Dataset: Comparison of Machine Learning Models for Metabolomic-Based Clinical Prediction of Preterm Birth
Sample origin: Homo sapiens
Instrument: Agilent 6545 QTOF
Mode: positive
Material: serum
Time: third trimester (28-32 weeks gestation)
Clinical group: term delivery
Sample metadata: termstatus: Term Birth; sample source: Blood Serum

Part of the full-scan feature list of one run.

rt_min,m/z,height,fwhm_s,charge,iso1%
14.68,338.341,1.1e4,5,1,20
14.72,139.988,5.1e3,15,-,-
14.73,100.957,5.8e3,14,-,-
14.74,99.969,6.4e3,17,-,-
14.74,184.986,3.1e4,16,-,-
14.74,143.959,1.6e4,17,-,-
14.75,69.994,1.3e4,9,-,-
14.75,186.981,1.0e4,17,1,8
14.75,243.884,6.0e3,15,-,-
14.75,90.507,2.9e4,10,-,-
14.75,98.962,1.7e4,13,-,-
14.76,201.976,2.0e4,11,1,4
14.76,70.991,5.1e3,8,-,-
14.76,140.995,4.9e3,21,-,-
14.76,114.956,4.8e3,13,-,-
14.76,145.955,4.7e3,18,-,-
14.76,160.949,4.2e3,11,-,-
14.76,91.505,1.1e4,10,-,-
14.76,284.910,4.3e3,14,-,-
